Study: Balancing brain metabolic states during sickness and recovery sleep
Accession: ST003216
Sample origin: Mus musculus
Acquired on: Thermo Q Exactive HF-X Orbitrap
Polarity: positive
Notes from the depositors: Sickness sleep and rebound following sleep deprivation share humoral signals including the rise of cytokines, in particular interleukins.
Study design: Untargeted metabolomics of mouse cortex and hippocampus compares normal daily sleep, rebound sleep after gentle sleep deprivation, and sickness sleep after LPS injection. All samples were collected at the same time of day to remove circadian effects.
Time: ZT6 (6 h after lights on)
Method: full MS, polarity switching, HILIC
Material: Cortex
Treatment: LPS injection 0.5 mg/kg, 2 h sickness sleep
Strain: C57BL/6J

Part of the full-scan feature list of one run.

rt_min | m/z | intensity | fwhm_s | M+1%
4.83 | 182.1601 | 1.1e6 | 15 | -
4.84 | 218.1381 | 2.7e6 | 26 | -
4.84 | 191.1022 | 4.3e5 | 20 | -
4.84 | 205.0986 | 3.2e5 | 7 | -
4.86 | 126.1023 | 7.0e5 | 8 | -
4.86 | 103.0864 | 5.5e5 | 12 | -
4.86 | 190.0818 | 4.5e5 | 11 | -
4.88 | 130.0860 | 1.2e6 | 11 | -
4.90 | 101.0708 | 5.7e6 | 5 | -
4.90 | 112.0867 | 4.0e6 | 5 | -
4.90 | 140.0816 | 3.7e6 | 5 | -
4.90 | 73.0759 | 3.1e6 | 5 | -
4.90 | 84.0555 | 2.0e6 | 5 | -
4.90 | 110.0711 | 1.9e6 | 5 | -
4.90 | 97.0759 | 1.8e6 | 5 | -
4.90 | 166.0971 | 1.6e6 | 88 | -
4.90 | 122.0710 | 1.5e6 | 5 | -
4.90 | 113.0707 | 1.4e6 | 5 | -
4.90 | 136.0868 | 1.2e6 | 5 | -
4.90 | 125.0819 | 1.1e6 | 5 | -
4.90 | 152.0816 | 9.3e5 | 5 | -
4.90 | 163.0975 | 9.0e5 | 7 | -
4.90 | 126.0660 | 8.6e5 | 5 | -
4.90 | 117.0656 | 8.2e5 | 7 | -
4.90 | 89.0708 | 8.2e5 | 5 | -
4.90 | 167.0924 | 7.3e5 | 5 | -
4.90 | 156.0765 | 7.0e5 | 7 | -
4.90 | 127.0863 | 6.2e5 | 5 | -
4.90 | 87.0551 | 5.9e5 | 6 | -
4.90 | 115.0864 | 5.4e5 | 10 | -
4.90 | 178.1083 | 4.8e5 | 10 | -
4.90 | 138.0659 | 4.8e5 | 5 | -
4.90 | 209.1029 | 4.5e5 | 5 | -
4.90 | 143.0812 | 4.1e5 | 9 | -
4.90 | 100.0503 | 4.1e5 | 5 | -
4.90 | 184.1078 | 3.7e5 | 6 | -
4.90 | 150.0659 | 3.3e5 | 5 | -
4.90 | 148.0867 | 2.9e5 | 8 | -
4.90 | 129.0656 | 2.8e5 | 5 | -
4.92 | 176.1131 | 4.4e6 | 8 | -
4.94 | 102.0660 | 4.6e6 | 8 | -
4.96 | 121.0736 | 9.0e5 | 9 | -
4.96 | 229.1540 | 5.9e5 | 33 | -
4.96 | 121.0749 | 4.6e5 | 15 | -
4.98 | 330.0586 | 9.6e5 | 38 | 13
4.98 | 123.0759 | 2.9e5 | 14 | -
5.00 | 121.0689 | 4.8e5 | 8 | -
5.03 | 114.0659 | 2.0e6 | 7 | -
5.07 | 175.1096 | 1.4e6 | 6 | -
5.07 | 122.0687 | 9.3e5 | 18 | -
5.09 | 118.0859 | 2.8e6 | 8 | -
5.09 | 122.0807 | 6.9e5 | 15 | -
5.11 | 273.0833 | 3.9e6 | 15 | 9
5.11 | 159.0273 | 1.4e6 | 16 | -
5.11 | 295.0652 | 6.8e5 | 14 | -
5.11 | 305.1882 | 2.9e5 | 20 | -
5.11 | 137.0539 | 2.8e5 | 5 | -
5.13 | 137.0582 | 1.3e6 | 12 | -
5.13 | 175.0013 | 1.0e6 | 17 | -
5.13 | 195.1223 | 6.4e5 | 183 | -
5.13 | 307.1502 | 3.1e5 | 23 | -
5.13 | 166.0815 | 2.7e5 | 6 | -
5.15 | 135.1012 | 3.1e6 | 7 | -
5.15 | 138.0424 | 2.0e6 | 12 | -
5.15 | 98.0710 | 2.0e6 | 7 | -
5.15 | 112.0866 | 1.7e6 | 5 | -
5.15 | 140.0814 | 8.3e5 | 7 | -
5.15 | 110.0710 | 6.6e5 | 6 | -
5.15 | 97.0758 | 6.1e5 | 6 | -
5.15 | 122.0709 | 5.4e5 | 7 | -
5.15 | 136.0867 | 5.2e5 | 5 | -
5.15 | 126.0659 | 3.8e5 | 10 | -
5.15 | 269.1064 | 3.7e5 | 6 | -
5.15 | 154.0971 | 3.2e5 | 9 | -
5.16 | 197.0776 | 1.2e6 | 18 | -
5.16 | 139.0975 | 3.1e5 | 21 | -
5.20 | 176.1167 | 5.5e5 | 16 | -
5.20 | 166.0817 | 4.9e5 | 9 | -
5.20 | 166.0695 | 3.2e5 | 18 | -
5.22 | 140.0790 | 6.5e5 | 14 | -
5.24 | 240.1084 | 3.2e6 | 27 | 8
5.24 | 137.0509 | 2.9e5 | 15 | -
5.24 | 119.0350 | 2.7e5 | 21 | -
5.26 | 103.0540 | 2.8e6 | 17 | 7
5.26 | 111.0808 | 2.8e6 | 17 | -
5.26 | 137.0486 | 1.5e6 | 8 | -
5.26 | 137.0424 | 1.2e6 | 8 | -
5.26 | 137.0428 | 1.1e6 | 23 | -
5.26 | 137.0334 | 9.7e5 | 10 | -
5.26 | 118.0648 | 8.4e5 | 18 | -
5.26 | 131.0488 | 5.9e5 | 16 | -
5.26 | 107.0489 | 5.6e5 | 17 | -
5.26 | 158.0896 | 4.4e5 | 17 | -
5.26 | 178.1173 | 3.2e5 | 17 | -
5.28 | 135.1013 | 3.0e6 | 7 | -
5.28 | 128.1011 | 2.3e6 | 15 | -
5.28 | 83.0601 | 1.6e6 | 29 | -
5.28 | 176.1176 | 8.4e5 | 14 | -
5.28 | 176.1327 | 5.9e5 | 18 | -
5.28 | 152.1073 | 5.8e5 | 12 | -
